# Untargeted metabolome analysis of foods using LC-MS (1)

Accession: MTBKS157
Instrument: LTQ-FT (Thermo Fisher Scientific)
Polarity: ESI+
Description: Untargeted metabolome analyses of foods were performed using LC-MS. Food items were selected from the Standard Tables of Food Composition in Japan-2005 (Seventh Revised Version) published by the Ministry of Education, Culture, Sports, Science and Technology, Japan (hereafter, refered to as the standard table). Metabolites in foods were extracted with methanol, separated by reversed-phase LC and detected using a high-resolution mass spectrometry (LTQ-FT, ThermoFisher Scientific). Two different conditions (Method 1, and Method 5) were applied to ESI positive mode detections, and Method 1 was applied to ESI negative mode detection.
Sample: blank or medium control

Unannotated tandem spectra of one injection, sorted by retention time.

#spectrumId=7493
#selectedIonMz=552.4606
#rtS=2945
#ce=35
239.037 / 48
245.188 / 26
279.211 / 31
377.667 / 58
438.107 / 49
505.718 / 83
507.718 / 100
516.157 / 59
535.289 / 21
END

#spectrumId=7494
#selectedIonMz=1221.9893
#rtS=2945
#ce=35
554.019 / 3
667.091 / 3
678.340 / 2
758.264 / 4
766.065 / 9
778.072 / 8
865.925 / 12
878.016 / 13
879.108 / 14
890.297 / 9
978.056 / 22
989.989 / 43
991.149 / 7
1090.041 / 100
1091.048 / 11
END

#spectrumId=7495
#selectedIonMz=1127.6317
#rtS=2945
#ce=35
793.415 / 12
854.870 / 100
975.320 / 28
1111.022 / 79
END

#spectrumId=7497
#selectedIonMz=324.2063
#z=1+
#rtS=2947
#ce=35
212.069 / 3
268.167 / 100
END

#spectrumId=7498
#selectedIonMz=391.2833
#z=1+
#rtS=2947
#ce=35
124.886 / 8
148.935 / 100
150.158 / 15
154.984 / 7
166.804 / 23
167.948 / 5
169.004 / 3
178.812 / 6
185.044 / 7
199.112 / 4
206.873 / 13
261.734 / 14
273.983 / 9
279.764 / 42
325.279 / 9
343.144 / 11
344.967 / 16
356.077 / 4
356.960 / 3
361.140 / 5
374.246 / 20
374.865 / 3
END

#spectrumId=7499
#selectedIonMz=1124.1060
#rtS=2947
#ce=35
554.227 / 46
746.871 / 47
880.324 / 93
970.818 / 29
1018.753 / 11
1023.709 / 100
1100.945 / 42
END

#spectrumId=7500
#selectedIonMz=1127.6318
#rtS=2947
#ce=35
335.302 / 12
522.311 / 15
1013.254 / 69
1069.379 / 27
1096.285 / 100
END

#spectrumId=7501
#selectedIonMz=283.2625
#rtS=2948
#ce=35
96.924 / 6
107.137 / 2
108.950 / 14
132.927 / 3
135.151 / 3
161.166 / 3
163.139 / 2
169.101 / 4
177.085 / 7
182.926 / 6
185.201 / 18
211.166 / 6
212.925 / 4
223.260 / 2
225.058 / 7
227.099 / 6
239.123 / 5
241.150 / 20
242.020 / 6
265.243 / 100
END

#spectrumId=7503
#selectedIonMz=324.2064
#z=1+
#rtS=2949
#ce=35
212.150 / 3
268.160 / 100
END

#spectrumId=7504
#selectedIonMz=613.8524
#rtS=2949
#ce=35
200.209 / 22
436.200 / 28
539.385 / 79
558.152 / 12
575.348 / 33
578.028 / 50
580.885 / 45
585.758 / 56
590.602 / 18
594.566 / 78
595.387 / 24
596.539 / 96
605.529 / 100
END

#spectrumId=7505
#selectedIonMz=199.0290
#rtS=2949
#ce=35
69.002 / 6
80.990 / 4
82.994 / 14
93.082 / 4
94.969 / 8
107.015 / 4
109.928 / 4
110.970 / 8
121.013 / 8
122.041 / 3
123.015 / 5
157.908 / 100
162.956 / 9
181.118 / 22
END

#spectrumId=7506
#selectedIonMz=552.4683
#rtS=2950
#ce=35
189.169 / 87
273.944 / 34
309.334 / 55
392.194 / 55
466.958 / 51
506.099 / 78
522.439 / 100
534.259 / 9
END

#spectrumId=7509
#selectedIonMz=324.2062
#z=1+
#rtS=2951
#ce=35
212.032 / 2
268.184 / 100
END

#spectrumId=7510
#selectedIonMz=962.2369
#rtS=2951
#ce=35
728.186 / 31
804.001 / 100
808.020 / 33
942.722 / 16
END

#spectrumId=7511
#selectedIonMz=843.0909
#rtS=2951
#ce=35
644.993 / 13
661.781 / 9
684.169 / 22
744.870 / 21
786.219 / 44
819.425 / 100
824.526 / 40
END

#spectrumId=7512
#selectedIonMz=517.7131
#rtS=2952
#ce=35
282.894 / 7
308.743 / 7
353.433 / 39
418.198 / 22
420.515 / 29
425.400 / 16
459.046 / 30
462.960 / 58
482.110 / 7
490.165 / 62
499.512 / 100
500.589 / 49
END

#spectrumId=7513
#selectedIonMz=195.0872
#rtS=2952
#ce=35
88.880 / 4
109.951 / 3
133.083 / 6
135.102 / 2
137.940 / 100
151.043 / 4
153.882 / 7
162.977 / 4
177.068 / 13
END

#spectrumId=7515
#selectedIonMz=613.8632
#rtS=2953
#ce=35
280.990 / 32
411.764 / 22
471.326 / 15
478.556 / 16
521.681 / 16
553.161 / 27
578.041 / 19
595.777 / 100
596.779 / 30
END

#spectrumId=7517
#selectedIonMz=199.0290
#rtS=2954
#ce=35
68.966 / 4
71.951 / 3
80.958 / 7
83.008 / 13
85.961 / 5
92.949 / 4
100.081 / 4
107.044 / 4
107.996 / 2
111.041 / 9
114.089 / 6
121.113 / 10
123.078 / 3
128.078 / 3
139.102 / 9
141.083 / 3
142.071 / 3
156.806 / 8
157.904 / 100
163.042 / 4
171.004 / 3
181.098 / 41
END

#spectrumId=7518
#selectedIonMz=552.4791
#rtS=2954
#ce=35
347.357 / 86
408.270 / 91
491.710 / 31
533.051 / 11
534.280 / 14
535.159 / 100
535.943 / 45
542.902 / 29
END

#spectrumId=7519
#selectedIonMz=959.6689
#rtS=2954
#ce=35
382.059 / 100
819.615 / 51
865.081 / 35
920.005 / 35
928.250 / 84
941.910 / 26
END

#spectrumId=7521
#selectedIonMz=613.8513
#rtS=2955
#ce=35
219.071 / 17
383.695 / 16
411.369 / 17
484.050 / 20
487.924 / 31
529.046 / 55
536.913 / 100
546.044 / 54
564.616 / 61
570.110 / 28
572.561 / 24
578.098 / 23
582.189 / 12
593.434 / 62
595.192 / 33
END

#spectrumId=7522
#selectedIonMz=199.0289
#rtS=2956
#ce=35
68.946 / 9
70.970 / 5
79.041 / 5
80.975 / 11
82.893 / 17
86.022 / 5
93.063 / 7
95.002 / 9
96.900 / 20
99.983 / 13
107.014 / 18
110.931 / 10
114.043 / 7
117.040 / 5
120.985 / 15
122.975 / 5
125.067 / 7
139.058 / 4
157.094 / 7
157.994 / 100
162.980 / 9
181.008 / 34
END

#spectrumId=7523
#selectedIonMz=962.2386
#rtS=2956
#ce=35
397.681 / 24
488.570 / 64
509.016 / 14
511.402 / 47
708.940 / 23
728.909 / 10
897.285 / 16
917.810 / 10
918.431 / 32
925.582 / 100
943.703 / 24
957.681 / 24
END

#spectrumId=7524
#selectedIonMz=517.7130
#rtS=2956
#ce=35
194.969 / 10
317.268 / 16
382.917 / 18
402.996 / 11
411.407 / 20
415.508 / 8
472.058 / 20
473.688 / 19
476.932 / 16
481.744 / 16
499.219 / 100
500.327 / 14
END

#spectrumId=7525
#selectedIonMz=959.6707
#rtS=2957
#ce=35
370.155 / 32
454.645 / 6
847.310 / 67
915.188 / 100
END

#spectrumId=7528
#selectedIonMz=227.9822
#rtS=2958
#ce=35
168.220 / 2
169.195 / 6
186.961 / 100
206.959 / 7
210.188 / 18
211.103 / 4
END

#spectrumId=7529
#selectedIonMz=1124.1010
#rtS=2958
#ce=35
694.757 / 58
823.913 / 16
891.086 / 14
982.779 / 90
991.342 / 100
1062.919 / 33
1103.650 / 29
END

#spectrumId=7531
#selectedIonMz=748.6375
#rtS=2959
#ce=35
391.711 / 71
475.518 / 72
545.639 / 100
578.032 / 87
674.760 / 51
END

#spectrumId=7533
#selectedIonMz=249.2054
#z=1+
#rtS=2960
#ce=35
172.882 / 100
174.954 / 8
202.976 / 2
207.052 / 3
230.962 / 15
END

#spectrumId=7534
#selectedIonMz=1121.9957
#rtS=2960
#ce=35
567.184 / 5
655.116 / 2
666.084 / 3
766.223 / 4
778.237 / 21
779.222 / 4
789.901 / 18
866.497 / 2
878.176 / 19
890.222 / 19
891.299 / 8
969.957 / 3
990.134 / 100
991.170 / 41
1095.595 / 8
END

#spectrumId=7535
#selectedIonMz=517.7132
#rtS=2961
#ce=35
214.169 / 29
326.712 / 39
391.740 / 66
429.124 / 43
438.494 / 15
445.659 / 100
452.912 / 30
470.294 / 20
472.961 / 43
481.100 / 24
499.225 / 70
END

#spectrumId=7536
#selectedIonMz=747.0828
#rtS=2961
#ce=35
516.190 / 30
637.295 / 67
650.557 / 100
664.483 / 12
686.399 / 29
715.500 / 33
719.387 / 28
727.523 / 13
729.144 / 83
729.785 / 19
732.777 / 12
END

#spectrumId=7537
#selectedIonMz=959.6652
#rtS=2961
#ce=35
267.415 / 20
827.000 / 52
941.323 / 100
END

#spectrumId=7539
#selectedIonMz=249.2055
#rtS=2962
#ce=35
100.860 / 7
114.890 / 28
116.897 / 7
133.055 / 3
137.049 / 2
158.934 / 2
173.045 / 100
174.807 / 9
184.871 / 3
191.111 / 3
221.000 / 2
231.071 / 16
235.164 / 3
END

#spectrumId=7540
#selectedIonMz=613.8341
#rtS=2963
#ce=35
489.177 / 16
550.988 / 17
567.282 / 72
572.900 / 49
577.583 / 25
578.649 / 23
595.508 / 100
604.404 / 41
END

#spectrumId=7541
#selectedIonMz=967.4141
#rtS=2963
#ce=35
426.371 / 42
923.537 / 100
END

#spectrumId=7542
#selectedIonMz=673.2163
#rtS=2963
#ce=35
328.874 / 100
528.543 / 62
END

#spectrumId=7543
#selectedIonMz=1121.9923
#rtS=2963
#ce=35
453.986 / 3
554.049 / 3
554.925 / 3
678.136 / 5
778.204 / 30
778.998 / 13
790.043 / 7
878.075 / 29
879.076 / 13
890.200 / 20
891.272 / 4
913.912 / 5
990.178 / 100
991.006 / 5
1020.905 / 3
END

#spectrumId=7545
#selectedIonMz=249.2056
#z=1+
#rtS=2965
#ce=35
100.945 / 4
114.858 / 24
116.887 / 8
172.923 / 100
174.840 / 8
230.916 / 12
END

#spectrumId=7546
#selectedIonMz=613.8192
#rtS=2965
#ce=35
269.735 / 43
453.049 / 69
483.230 / 15
487.687 / 49
498.987 / 58
509.230 / 35
524.600 / 83
525.416 / 52
557.743 / 21
567.105 / 100
572.730 / 61
592.997 / 15
595.857 / 97
605.257 / 86
END

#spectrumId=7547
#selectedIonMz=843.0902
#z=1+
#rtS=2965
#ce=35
414.149 / 52
507.206 / 50
713.198 / 31
815.533 / 100
END

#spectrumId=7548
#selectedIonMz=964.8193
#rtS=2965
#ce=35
414.382 / 99
424.913 / 100
813.868 / 66
833.125 / 65
END

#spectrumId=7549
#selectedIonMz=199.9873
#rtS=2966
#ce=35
111.024 / 3
158.943 / 100
162.152 / 2
179.085 / 3
182.117 / 4
END

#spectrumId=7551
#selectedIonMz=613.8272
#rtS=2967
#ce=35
243.152 / 24
313.105 / 27
361.114 / 22
381.165 / 40
458.895 / 12
461.117 / 33
466.245 / 33
482.329 / 45
520.550 / 65
566.524 / 60
568.678 / 35
574.885 / 51
588.860 / 11
591.685 / 28
595.042 / 100
596.534 / 82
600.894 / 27
604.207 / 65
609.361 / 93
END

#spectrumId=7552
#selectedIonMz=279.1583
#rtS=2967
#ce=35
94.987 / 3
108.854 / 3
149.000 / 11
166.996 / 7
184.988 / 4
187.056 / 5
204.942 / 100
219.067 / 4
221.121 / 6
223.006 / 7
231.818 / 2
237.014 / 2
237.809 / 2
261.175 / 14
END

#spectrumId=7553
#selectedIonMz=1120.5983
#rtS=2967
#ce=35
989.995 / 53
1039.809 / 19
1092.152 / 34
1101.792 / 100
END

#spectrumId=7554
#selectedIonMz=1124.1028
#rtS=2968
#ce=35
594.557 / 100
1070.054 / 39
END

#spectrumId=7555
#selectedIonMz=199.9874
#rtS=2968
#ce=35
121.993 / 3
158.949 / 100
170.869 / 2
182.022 / 10
183.162 / 4
END

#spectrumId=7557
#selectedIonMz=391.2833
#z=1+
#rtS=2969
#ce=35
148.979 / 43
166.800 / 23
252.202 / 87
260.137 / 100
280.057 / 66
347.849 / 23
357.175 / 14
END

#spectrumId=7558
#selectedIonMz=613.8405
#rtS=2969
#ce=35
220.788 / 50
285.191 / 24
359.189 / 25
511.183 / 22
569.623 / 67
595.054 / 100
END

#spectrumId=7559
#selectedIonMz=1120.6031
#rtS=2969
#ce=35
464.226 / 21
738.100 / 34
889.975 / 41
990.201 / 100
1058.476 / 12
END

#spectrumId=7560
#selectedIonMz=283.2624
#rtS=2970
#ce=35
93.060 / 3
109.112 / 4
121.055 / 4
132.821 / 3
135.038 / 6
149.006 / 3
163.123 / 5
165.007 / 4
167.029 / 4
168.894 / 4
171.101 / 3
177.117 / 6
183.222 / 4
185.181 / 4
226.975 / 3
236.969 / 10
239.255 / 4
240.067 / 4
241.063 / 7
242.077 / 7
247.184 / 16
265.211 / 100
END

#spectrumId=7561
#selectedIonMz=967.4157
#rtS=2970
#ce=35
278.219 / 73
722.231 / 100
837.831 / 86
894.899 / 62
931.011 / 67
949.051 / 43
END

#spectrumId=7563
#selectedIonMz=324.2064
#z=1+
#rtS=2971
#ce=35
212.175 / 4
268.152 / 100
END

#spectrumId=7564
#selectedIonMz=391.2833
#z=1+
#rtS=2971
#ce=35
148.909 / 74
149.987 / 82
150.916 / 10
167.024 / 39
206.770 / 10
208.967 / 8
223.283 / 7
233.189 / 14
270.300 / 13
279.097 / 78
280.038 / 100
281.337 / 16
328.836 / 22
333.073 / 21
339.178 / 8
342.986 / 23
347.788 / 10
348.690 / 13
357.088 / 17
372.050 / 22
374.237 / 41
375.153 / 11
END

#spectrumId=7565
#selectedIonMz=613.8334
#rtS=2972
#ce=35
357.269 / 39
557.940 / 8
566.396 / 100
568.325 / 11
591.360 / 20
596.029 / 43
END

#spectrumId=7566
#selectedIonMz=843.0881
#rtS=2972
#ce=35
453.074 / 40
569.140 / 100
614.865 / 26
807.179 / 56
825.309 / 84
END

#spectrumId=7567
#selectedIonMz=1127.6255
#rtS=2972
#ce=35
897.218 / 27
998.826 / 100
END

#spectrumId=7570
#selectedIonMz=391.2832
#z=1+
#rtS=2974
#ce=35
126.908 / 23
148.972 / 100
168.082 / 47
260.769 / 34
261.809 / 11
279.039 / 28
280.023 / 70
333.934 / 64
346.941 / 16
347.935 / 9
349.693 / 8
374.183 / 13
375.230 / 9
END

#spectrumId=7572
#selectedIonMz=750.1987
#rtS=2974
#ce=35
465.720 / 100
654.815 / 35
730.627 / 43
731.543 / 47
741.268 / 78
END

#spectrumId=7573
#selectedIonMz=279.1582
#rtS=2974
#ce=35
148.810 / 5
167.020 / 6
193.148 / 5
200.943 / 9
204.817 / 100
237.231 / 8
261.324 / 16
END

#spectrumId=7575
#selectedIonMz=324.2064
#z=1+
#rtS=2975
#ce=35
212.247 / 3
268.154 / 100
END
